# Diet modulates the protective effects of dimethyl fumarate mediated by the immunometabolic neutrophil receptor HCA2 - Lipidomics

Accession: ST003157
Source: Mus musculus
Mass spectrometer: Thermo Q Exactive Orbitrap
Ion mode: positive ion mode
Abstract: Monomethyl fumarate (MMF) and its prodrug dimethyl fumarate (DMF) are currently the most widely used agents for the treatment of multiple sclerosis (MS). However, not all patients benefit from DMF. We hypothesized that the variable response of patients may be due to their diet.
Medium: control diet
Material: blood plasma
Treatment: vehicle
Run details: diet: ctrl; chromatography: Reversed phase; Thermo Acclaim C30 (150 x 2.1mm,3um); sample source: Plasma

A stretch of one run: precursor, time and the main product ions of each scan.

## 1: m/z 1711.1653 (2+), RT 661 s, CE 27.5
444.2108(18)
449.4426(18)
490.7542(19)
521.4006(22)
649.5090(87)
650.5242(55)
773.5096(48)
774.5181(54)
832.5840(100)
833.5941(48)
1267.0765(22)
1318.3324(22)
2994.5273(30)

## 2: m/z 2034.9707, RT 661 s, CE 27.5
146.9823(69)
184.0736(27)
198.0892(27)
252.7174(8)
280.4918(10)
603.5408(26)
625.5180(92)
626.5244(39)
627.5361(13)
649.5183(100)
650.5236(29)
735.7996(11)
749.5106(59)
750.5135(26)
773.5117(61)
774.5254(10)
808.5808(69)
809.5882(21)
832.5810(46)
833.5969(13)
2028.2750(13)

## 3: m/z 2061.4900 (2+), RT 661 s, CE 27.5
421.0215(28)
426.8589(26)
596.2652(31)
625.5223(62)
626.5243(57)
642.8716(40)
649.5203(100)
650.5243(72)
749.5121(30)
773.5092(84)
774.5150(40)
808.5881(46)
809.5889(58)
832.5912(87)
833.5851(45)
834.6070(33)
1104.2710(38)
1435.1344(37)
1603.7738(40)
3603.3093(40)

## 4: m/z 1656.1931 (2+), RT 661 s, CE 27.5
278.8109(43)
353.9857(48)
375.0936(45)
625.5226(64)
649.5219(100)
774.2011(59)
832.5923(78)
1002.5413(72)
2271.5198(76)
2331.1150(73)
2694.7700(66)
3240.5364(72)

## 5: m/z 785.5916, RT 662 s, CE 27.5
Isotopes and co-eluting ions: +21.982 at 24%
86.0967(5)
184.0740(100)

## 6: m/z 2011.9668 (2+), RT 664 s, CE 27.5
490.2813(7)
603.5360(14)
625.5173(59)
626.5237(20)
649.5189(52)
650.5220(11)
749.5117(53)
750.5129(20)
773.5095(41)
808.5856(100)
809.5952(24)
832.5812(42)
833.5969(10)
1241.4102(9)
2452.4082(15)
3704.3345(11)

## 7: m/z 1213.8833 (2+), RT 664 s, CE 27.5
182.6867(8)
185.1380(7)
230.5323(9)
282.8611(8)
603.5384(33)
625.5178(100)
626.5247(28)
649.5168(65)
650.5270(18)
749.5121(60)
750.5147(21)
773.5150(23)
808.5886(73)
809.5891(27)
832.5914(28)
1098.4104(13)

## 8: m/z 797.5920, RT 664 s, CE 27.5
86.0968(5)
91.9511(5)
125.0006(2)
184.0739(100)
185.0775(12)

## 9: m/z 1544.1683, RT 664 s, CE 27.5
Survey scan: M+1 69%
125.0003(4)
132.0935(3)
147.7505(3)
164.9271(3)
183.0667(4)
184.0739(100)
266.6262(4)
283.2408(5)
312.5544(5)
386.3340(5)
528.9180(5)
761.3810(5)
967.2079(6)
989.3206(6)

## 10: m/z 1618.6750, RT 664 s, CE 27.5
146.9822(44)
184.0735(12)
198.0890(8)
243.2384(6)
254.3219(5)
330.2383(6)
364.4335(6)
446.0447(7)
455.1529(7)
506.3575(7)
537.7562(7)
603.5358(19)
611.4295(7)
617.6716(8)
625.5215(59)
649.5181(100)
668.4687(7)
749.5145(31)
750.6398(7)
773.5155(33)
808.5897(23)
832.5865(31)

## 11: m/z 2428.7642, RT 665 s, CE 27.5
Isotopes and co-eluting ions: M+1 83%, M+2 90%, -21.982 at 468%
168.0257(51)
203.6590(56)
212.3747(56)
236.0844(68)
256.5492(58)
274.1241(55)
279.0653(65)
312.1472(64)
422.4175(71)
580.7104(76)
625.5214(100)
815.9677(72)
1449.0034(81)

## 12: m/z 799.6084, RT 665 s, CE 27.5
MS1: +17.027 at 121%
91.9509(42)
184.0739(100)
185.0773(11)
226.9490(3)
777.9451(4)

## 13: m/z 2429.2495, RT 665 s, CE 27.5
180.3307(33)
182.7434(39)
223.7986(50)
258.8580(53)
263.7476(52)
343.4169(53)
387.4772(51)
545.0366(53)
559.0997(60)
562.5348(62)
625.5178(75)
808.5901(100)

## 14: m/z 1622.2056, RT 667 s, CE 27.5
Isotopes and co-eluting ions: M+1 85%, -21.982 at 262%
125.0000(3)
184.0740(100)
185.0781(2)
198.0900(3)
502.3318(3)
603.5406(2)

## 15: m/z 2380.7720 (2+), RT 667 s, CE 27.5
603.5364(12)
604.5408(3)
625.5190(58)
626.5221(13)
749.5115(50)
750.5136(12)
800.6188(5)
808.5850(100)
809.5889(25)
810.6011(2)
1594.1792(9)
1595.1826(6)

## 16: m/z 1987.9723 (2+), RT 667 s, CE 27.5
603.5374(14)
604.5372(3)
625.5188(70)
626.5217(19)
749.5121(56)
750.5156(17)
800.6219(3)
808.5852(100)
809.5881(31)
810.5927(4)
1594.1841(6)
1595.1881(4)

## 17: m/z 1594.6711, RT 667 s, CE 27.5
146.9823(51)
184.0741(6)
198.0894(6)
465.2394(5)
603.5368(27)
604.5388(3)
625.5187(100)
626.5220(12)
749.5121(47)
750.5115(7)
808.5849(48)
809.5898(7)

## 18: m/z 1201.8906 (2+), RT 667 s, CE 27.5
184.0738(4)
198.0896(3)
213.4906(2)
259.2079(2)
386.0006(2)
396.2041(3)
465.2397(3)
475.5628(3)
507.1056(3)
507.4269(4)
603.5358(25)
604.5403(8)
625.5192(100)
626.5221(37)
732.4791(4)
749.5123(67)
749.6410(5)
750.5128(20)
808.5846(77)
809.5879(29)
2333.3447(5)

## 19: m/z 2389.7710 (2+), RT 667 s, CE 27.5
391.2019(12)
393.3182(12)
506.3631(14)
625.5161(61)
626.5184(26)
749.5181(48)
750.5154(23)
765.4858(14)
786.6051(16)
808.5847(100)
809.5886(30)
826.0546(14)
897.4904(14)
1080.3789(15)
1215.7971(14)
3236.1746(17)

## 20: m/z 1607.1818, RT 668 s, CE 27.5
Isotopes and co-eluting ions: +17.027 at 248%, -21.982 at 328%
115.0805(9)
137.4270(10)
146.9821(56)
166.6202(13)
184.0741(100)
235.9655(15)
243.8145(16)
285.0403(15)
307.3834(15)
612.5874(19)
625.5229(70)
649.5223(36)
694.2695(22)
749.5086(30)
797.3708(20)
808.5967(51)

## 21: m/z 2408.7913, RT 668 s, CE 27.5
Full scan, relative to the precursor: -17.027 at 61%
169.3822(11)
184.0739(100)
198.0898(15)
216.9534(12)
231.5461(13)
250.8529(13)
544.1484(17)
604.5353(17)
625.5231(23)
626.5238(22)
767.5349(19)

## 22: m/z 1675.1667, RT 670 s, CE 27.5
116.3123(4)
152.1562(4)
184.0739(100)
195.7661(5)
202.0913(5)
234.0117(5)
374.5845(6)
549.1018(6)
629.1136(7)
845.7383(8)

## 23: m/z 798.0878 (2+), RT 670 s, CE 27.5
124.9997(4)
184.0739(100)
185.0766(9)
198.4410(2)
502.3310(5)
506.3600(5)
534.0787(3)
628.5430(4)

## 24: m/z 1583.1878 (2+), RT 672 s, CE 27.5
465.2424(3)
502.3308(13)
503.3366(5)
506.3639(6)
603.5376(18)
604.5372(7)
625.5184(85)
626.5228(32)
627.5281(4)
749.5118(66)
750.5150(27)
786.6032(40)
787.6061(19)
800.6210(5)
808.5847(100)
809.5872(43)
810.5914(5)
1190.8789(4)
1191.4016(4)
1572.1892(5)
1573.1915(6)
1595.1713(4)

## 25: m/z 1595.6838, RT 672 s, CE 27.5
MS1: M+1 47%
146.9822(76)
184.0739(51)
198.0897(10)
465.2395(6)
603.5366(27)
604.5403(20)
625.5187(100)
626.5222(69)
627.5258(5)
749.5119(46)
750.5149(37)
751.5246(4)
808.5850(45)
809.5884(36)
810.5953(5)

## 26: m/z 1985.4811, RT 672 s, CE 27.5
184.0741(50)
198.0896(53)
502.3306(100)
503.3363(29)
506.3611(63)
507.3665(13)
603.5364(33)
663.4424(22)
663.9413(16)
765.4803(16)
805.5818(23)
806.0832(20)
820.5152(10)
824.5485(31)
825.5566(9)
1104.7977(9)
1108.8254(18)
1198.3644(11)
1198.8843(22)
1199.3861(19)
1727.4330(10)
1788.6620(10)

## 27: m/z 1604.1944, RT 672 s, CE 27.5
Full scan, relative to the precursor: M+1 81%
125.0000(5)
184.0739(100)
213.5849(2)
240.9139(2)
283.9392(3)
850.5699(3)
1190.0361(4)
1272.4403(3)

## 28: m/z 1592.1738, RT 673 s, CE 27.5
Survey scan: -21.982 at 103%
184.0739(100)
198.0893(24)
271.8831(17)
311.0067(21)
370.2700(22)
502.3332(54)
506.3643(47)
1055.5834(24)

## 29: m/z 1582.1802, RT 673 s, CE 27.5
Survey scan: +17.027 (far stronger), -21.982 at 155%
143.3916(3)
146.9823(9)
153.1371(3)
176.6471(5)
184.0741(100)
189.7575(4)
330.5310(4)
352.6681(5)
625.5217(14)
786.6119(6)

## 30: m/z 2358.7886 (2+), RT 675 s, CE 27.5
625.5231(3)
749.5138(3)
786.6032(100)
787.6071(25)
800.6181(4)
808.5837(4)
809.5880(2)
1572.2014(27)
1573.2092(13)
4269.3613(2)
